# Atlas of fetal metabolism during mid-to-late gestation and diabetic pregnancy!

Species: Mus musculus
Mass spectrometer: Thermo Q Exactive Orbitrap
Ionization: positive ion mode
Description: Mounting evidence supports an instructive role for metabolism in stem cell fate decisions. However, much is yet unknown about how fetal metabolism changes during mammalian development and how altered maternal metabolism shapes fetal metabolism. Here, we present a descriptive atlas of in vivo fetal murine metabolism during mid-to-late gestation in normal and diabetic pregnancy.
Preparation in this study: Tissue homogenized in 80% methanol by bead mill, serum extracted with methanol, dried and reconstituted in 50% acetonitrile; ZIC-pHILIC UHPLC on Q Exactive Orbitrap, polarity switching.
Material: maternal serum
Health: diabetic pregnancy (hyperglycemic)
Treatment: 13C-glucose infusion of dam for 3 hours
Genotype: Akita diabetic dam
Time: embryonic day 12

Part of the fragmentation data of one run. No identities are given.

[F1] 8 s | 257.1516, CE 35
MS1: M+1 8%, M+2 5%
212.0944 100

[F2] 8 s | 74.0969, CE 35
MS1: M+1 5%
74.0604 3
74.0969 100
74.1135 2

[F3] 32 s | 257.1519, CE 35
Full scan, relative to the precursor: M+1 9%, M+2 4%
212.0945 100

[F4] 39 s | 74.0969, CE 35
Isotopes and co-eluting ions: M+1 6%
51.6789 2
51.7567 1
52.1139 2
52.8791 2
54.5546 1
54.8644 1
74.0969 100

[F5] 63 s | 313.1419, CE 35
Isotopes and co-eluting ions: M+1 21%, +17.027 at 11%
91.0545 100
149.0230 44
193.1331 9

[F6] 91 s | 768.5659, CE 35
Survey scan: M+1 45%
57.0705 4
184.0729 4
263.0458 16
319.1085 60
375.1708 100

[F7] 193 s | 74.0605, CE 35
53.2256 94
53.7337 86
54.4584 100

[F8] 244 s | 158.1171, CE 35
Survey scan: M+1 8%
158.0560 1
158.0706 1
158.0955 1
158.1171 100
158.1453 1
158.1517 1
158.1689 2

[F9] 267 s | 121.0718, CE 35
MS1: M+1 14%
61.0404 50
62.0437 100
63.0419 11
63.0444 50

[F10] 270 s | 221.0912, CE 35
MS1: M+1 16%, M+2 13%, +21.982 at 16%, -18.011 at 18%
59.0520 24
60.8959 21
84.9867 23
130.0496 49
131.0687 29
159.0631 34
176.0904 100

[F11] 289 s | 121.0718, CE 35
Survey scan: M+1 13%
61.0403 100

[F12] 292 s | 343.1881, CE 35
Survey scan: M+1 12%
212.0946 100

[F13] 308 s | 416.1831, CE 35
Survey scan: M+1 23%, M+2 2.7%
212.0945 100

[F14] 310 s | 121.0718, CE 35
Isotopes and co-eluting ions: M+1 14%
61.0403 100

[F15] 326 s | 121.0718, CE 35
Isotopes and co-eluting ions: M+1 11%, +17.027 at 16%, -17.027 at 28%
51.5392 96
62.8635 100

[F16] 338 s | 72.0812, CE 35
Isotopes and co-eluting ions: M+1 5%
53.0393 2
55.0549 4
56.0502 5
57.0580 29
72.0813 100

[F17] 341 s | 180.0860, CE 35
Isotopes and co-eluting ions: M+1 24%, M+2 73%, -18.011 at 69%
119.0491 10
123.0440 35
129.0548 11
136.0755 100
147.0435 14
154.0716 15
165.0548 16

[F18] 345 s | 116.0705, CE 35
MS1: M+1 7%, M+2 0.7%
70.0657 100
116.0706 45

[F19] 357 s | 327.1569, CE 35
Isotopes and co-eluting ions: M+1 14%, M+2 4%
212.0944 100

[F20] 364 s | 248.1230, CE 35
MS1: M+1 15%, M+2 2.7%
70.0657 18
116.0706 100

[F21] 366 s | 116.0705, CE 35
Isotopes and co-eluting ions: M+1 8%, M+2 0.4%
70.0656 100
116.0706 44

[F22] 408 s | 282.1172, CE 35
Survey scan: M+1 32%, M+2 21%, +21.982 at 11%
74.0605 29
85.0287 22
97.0287 13
98.0602 25
102.0551 36
116.0705 26
120.0654 100
127.0387 10
144.0652 33
162.0755 35
186.0755 11
198.0757 12
202.0704 10
246.0967 20

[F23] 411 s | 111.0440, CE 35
61.8429 4
70.3672 6
75.2982 4
76.9093 5
85.0936 5
85.7520 5
89.4552 5
95.0606 100
102.1677 5

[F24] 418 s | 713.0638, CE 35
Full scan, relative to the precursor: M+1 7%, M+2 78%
71.0375 7
88.0638 9
177.0432 88
179.0401 100
181.0371 23
283.0491 8
285.0461 22
287.0431 12

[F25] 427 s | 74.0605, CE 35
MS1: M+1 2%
51.1774 100
54.3218 89
55.8668 96
59.5552 95

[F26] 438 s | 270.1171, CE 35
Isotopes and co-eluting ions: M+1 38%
90.0553 100

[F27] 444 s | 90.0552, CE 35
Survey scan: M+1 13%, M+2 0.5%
52.7149 5
55.8727 4
56.1984 5
68.2072 5
82.9511 5
90.0553 100

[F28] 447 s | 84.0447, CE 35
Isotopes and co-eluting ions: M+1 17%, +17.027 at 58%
56.0501 14
84.0448 100

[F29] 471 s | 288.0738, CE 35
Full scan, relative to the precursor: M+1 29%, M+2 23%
85.0288 16
97.0286 17
103.0391 5
108.0114 9
126.0218 100
127.0388 8
138.0216 32
143.0575 6
168.0321 64
192.0321 7
204.0320 17
234.0426 9
252.0529 27
270.0635 5

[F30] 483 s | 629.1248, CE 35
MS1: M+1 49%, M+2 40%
255.0453 5
271.0765 6
289.0870 8
315.0663 100
412.1042 6
424.1043 5
456.0931 7
514.0994 17
629.1254 21

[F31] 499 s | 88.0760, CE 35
53.7004 14
55.4706 14
58.8696 15
72.0812 100
79.4211 16

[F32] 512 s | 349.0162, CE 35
159.0058 22
171.0174 17
187.0008 19
199.0491 27
205.0113 29
207.9744 31
219.0268 18
231.9981 16
233.0425 100
259.0212 29
261.0374 35
278.0031 14
305.0267 28
349.0171 18

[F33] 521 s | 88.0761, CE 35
50.7607 17
56.8472 18
59.3353 16
59.5865 17
64.4824 19
72.0813 100
82.1640 21
85.5819 19

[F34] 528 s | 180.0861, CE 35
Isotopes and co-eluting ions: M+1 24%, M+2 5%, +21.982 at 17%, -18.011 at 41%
61.0278 36
85.0288 100
89.8627 40
127.0390 61
178.1387 45

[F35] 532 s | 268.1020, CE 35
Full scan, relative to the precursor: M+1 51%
68.3910 52
84.8499 66
91.2862 98
106.0505 100
110.4291 51
136.0623 63
147.8370 55
190.4489 61

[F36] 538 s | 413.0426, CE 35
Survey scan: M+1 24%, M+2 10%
227.0876 5
229.0659 7
245.0984 5
255.0455 14
271.0761 14
273.0566 6
287.0718 6
289.0871 15
297.0568 5
315.0664 100

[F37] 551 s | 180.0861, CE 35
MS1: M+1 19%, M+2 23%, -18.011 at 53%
65.8563 79
66.8901 75
91.2842 100
110.9499 98
117.6305 90
123.0271 90

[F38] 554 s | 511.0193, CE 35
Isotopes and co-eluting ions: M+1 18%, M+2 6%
271.0771 5
289.0867 5
315.0663 100

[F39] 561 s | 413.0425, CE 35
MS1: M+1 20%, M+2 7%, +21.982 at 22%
227.0873 8
229.0665 8
255.0455 13
271.0768 12
273.0551 4
287.0707 5
289.0871 21
297.0560 5
315.0662 100

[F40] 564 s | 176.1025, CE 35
50.2376 29
53.4509 27
56.1226 30
60.8086 36
79.4851 36
79.7333 29
85.9925 34
88.0216 54
102.4790 32
126.8154 34
159.0761 100

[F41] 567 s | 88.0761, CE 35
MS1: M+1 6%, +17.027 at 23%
50.5757 14
52.7773 18
56.7894 18
68.2491 21
72.0811 100
76.6290 22
78.1268 19
80.7270 18

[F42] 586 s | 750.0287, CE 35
64.9337 39
70.0658 92
72.0813 36
84.0814 71
86.0968 100
103.8948 42
110.0713 100
120.0813 42
123.9682 42
129.1022 50
182.0860 45
343.3077 48
432.8513 56
675.3875 44

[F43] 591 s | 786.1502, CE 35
63.8990 44
84.0451 61
84.0811 90
86.0971 100
86.8767 57
87.9095 49
117.1138 56
129.1020 58

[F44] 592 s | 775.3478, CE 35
59.5290 18
60.1533 17
89.9014 22
91.2862 100
321.0908 22
345.4416 25

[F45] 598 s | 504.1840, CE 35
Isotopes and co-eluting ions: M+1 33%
212.0944 100

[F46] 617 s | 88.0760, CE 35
55.0396 19
72.0814 100
72.2708 20

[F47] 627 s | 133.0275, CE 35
54.1601 14
56.1825 15
56.5582 18
88.0218 100
96.7215 18
116.0708 19
121.7267 17
126.8723 18

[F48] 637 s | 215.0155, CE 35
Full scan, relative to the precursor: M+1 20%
68.6820 5
74.8387 5
123.3896 6
141.0016 7
215.0158 100

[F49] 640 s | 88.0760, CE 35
56.8854 33
72.0814 100

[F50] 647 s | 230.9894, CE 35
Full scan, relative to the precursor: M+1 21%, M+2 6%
141.0003 62
158.0276 100
190.0210 53

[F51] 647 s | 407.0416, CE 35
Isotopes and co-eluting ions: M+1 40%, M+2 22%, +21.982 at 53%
215.0156 100

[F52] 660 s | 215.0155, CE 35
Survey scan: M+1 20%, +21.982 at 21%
50.9038 7
74.0970 11
215.0154 100

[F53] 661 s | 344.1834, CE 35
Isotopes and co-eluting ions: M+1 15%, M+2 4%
212.0945 100

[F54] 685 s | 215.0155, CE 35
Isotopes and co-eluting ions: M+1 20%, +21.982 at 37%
91.0753 46
142.0042 64
160.7976 57
171.9676 61
215.0162 100

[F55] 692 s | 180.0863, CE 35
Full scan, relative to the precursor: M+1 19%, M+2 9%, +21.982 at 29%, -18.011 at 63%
52.7637 60
54.7094 68
56.1493 65
59.7021 66
63.7306 70
65.1244 74
90.8843 74
91.2854 100
127.0393 76
161.4488 82

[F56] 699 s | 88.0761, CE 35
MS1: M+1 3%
55.6280 62
56.8547 56
57.1994 59
61.6037 60
62.5114 59
66.1339 77
70.3361 54
70.4426 61
71.4043 63
72.0815 100
73.1699 65

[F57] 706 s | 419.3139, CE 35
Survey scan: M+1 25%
57.0706 16
71.0861 58
85.1014 29
149.0230 100

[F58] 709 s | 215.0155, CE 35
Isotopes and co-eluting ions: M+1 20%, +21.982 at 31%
55.0129 79
67.9656 95
88.0071 78
179.1467 100
204.2138 85
215.0169 97

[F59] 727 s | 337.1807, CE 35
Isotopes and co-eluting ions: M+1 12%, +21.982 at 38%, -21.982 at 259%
191.0763 100

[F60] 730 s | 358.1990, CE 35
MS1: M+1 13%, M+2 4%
212.0945 100

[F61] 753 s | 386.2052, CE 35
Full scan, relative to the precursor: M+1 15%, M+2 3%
60.0562 5
116.0709 7
158.0919 5
175.1187 100
212.0946 83

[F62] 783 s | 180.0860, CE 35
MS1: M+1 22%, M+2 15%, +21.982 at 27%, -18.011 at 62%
80.0797 74
85.0289 100
87.0295 75
94.9437 80
108.0833 73
134.1119 83
169.1169 78

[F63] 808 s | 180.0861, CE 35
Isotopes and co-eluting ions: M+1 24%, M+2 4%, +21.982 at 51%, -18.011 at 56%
56.9071 57
69.2042 58
71.8312 65
91.2882 70
145.9228 71
146.2255 100
174.9849 83

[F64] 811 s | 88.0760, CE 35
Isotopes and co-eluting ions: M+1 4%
51.0772 25
64.8987 24
72.0814 100
75.9638 27

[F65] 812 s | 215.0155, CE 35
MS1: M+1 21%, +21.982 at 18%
55.1625 57
58.3797 60
62.7483 51
62.8201 51
67.1085 63
91.2848 76
157.6186 65
188.6553 75
212.4534 61
215.0155 100

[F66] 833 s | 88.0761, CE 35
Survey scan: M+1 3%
52.2904 21
58.5016 23
59.1774 20
60.0042 23
63.5268 22
64.6580 22
64.6622 22
72.0815 100
74.1569 22
74.4107 25

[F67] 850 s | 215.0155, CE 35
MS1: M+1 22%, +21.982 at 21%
58.0825 73
66.0930 79
69.9356 79
116.8696 87
118.8990 87
124.1294 87
169.1631 100

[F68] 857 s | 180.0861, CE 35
77.1008 82
102.9399 91
127.0395 100
127.8630 100
144.0659 92

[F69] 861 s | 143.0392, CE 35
78.9979 5
97.0078 22
102.0135 6
120.0236 100
124.9377 5

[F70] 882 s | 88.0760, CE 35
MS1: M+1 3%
54.6144 29
70.3661 31
72.0815 100

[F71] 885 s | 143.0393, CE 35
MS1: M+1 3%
97.0079 17
120.0236 100
124.9375 5
143.0395 4

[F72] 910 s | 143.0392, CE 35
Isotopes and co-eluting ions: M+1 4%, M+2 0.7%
97.0080 20
120.0236 100

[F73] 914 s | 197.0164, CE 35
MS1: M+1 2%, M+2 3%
95.1339 5
96.9360 6
160.8923 6
174.0006 99
174.9846 100
190.1072 6
197.0170 7

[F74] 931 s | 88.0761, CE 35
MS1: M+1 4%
64.1819 21
72.0814 100
75.3267 26
81.0319 28
83.9383 25

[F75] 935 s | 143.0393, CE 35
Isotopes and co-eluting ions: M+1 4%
97.0077 21
120.0236 100
124.9378 5
143.0393 4

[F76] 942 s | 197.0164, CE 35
68.0791 5
146.8413 4
174.0005 100
174.9847 90
192.0114 12
192.7689 5

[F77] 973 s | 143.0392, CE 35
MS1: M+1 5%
78.9979 4
97.0084 12
120.0235 100

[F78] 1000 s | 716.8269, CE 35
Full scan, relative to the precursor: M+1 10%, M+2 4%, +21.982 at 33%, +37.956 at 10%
128.9534 78
340.8795 4
446.8452 100
464.8578 7
486.8375 24

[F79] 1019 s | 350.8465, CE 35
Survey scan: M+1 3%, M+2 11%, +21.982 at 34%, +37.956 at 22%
144.9272 24
160.9010 100

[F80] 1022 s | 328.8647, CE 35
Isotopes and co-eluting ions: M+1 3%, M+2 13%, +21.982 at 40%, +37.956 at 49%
144.9272 21
160.9010 100

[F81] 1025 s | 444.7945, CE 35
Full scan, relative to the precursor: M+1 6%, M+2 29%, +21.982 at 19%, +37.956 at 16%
160.9010 22
176.8750 100
282.8389 5

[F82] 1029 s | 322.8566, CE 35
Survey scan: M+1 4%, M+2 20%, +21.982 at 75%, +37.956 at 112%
94.9298 7
160.9010 100
176.8749 49

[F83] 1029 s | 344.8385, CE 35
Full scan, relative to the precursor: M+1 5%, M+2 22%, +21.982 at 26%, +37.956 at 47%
160.9009 86
176.8749 100

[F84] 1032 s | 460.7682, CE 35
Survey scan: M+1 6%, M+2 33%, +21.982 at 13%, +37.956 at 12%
160.9009 5
176.8749 100
298.8127 9

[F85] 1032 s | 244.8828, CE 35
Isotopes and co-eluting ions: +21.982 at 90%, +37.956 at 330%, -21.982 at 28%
144.9272 65
160.9010 100
176.8749 6

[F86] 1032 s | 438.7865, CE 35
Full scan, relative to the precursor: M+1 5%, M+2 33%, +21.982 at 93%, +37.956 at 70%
176.8749 100

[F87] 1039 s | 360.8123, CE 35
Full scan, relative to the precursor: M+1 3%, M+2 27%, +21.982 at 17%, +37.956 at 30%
160.9010 16
176.8750 100

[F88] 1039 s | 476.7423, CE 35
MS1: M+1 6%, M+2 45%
176.8750 100
314.7866 9

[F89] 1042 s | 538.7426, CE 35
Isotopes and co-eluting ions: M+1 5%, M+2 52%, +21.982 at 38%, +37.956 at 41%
176.8750 100
314.7862 19

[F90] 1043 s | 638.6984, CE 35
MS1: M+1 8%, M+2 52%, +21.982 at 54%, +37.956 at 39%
176.8750 100
314.7867 11

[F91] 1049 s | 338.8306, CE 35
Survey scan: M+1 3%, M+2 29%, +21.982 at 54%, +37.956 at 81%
94.9298 4
176.8750 100
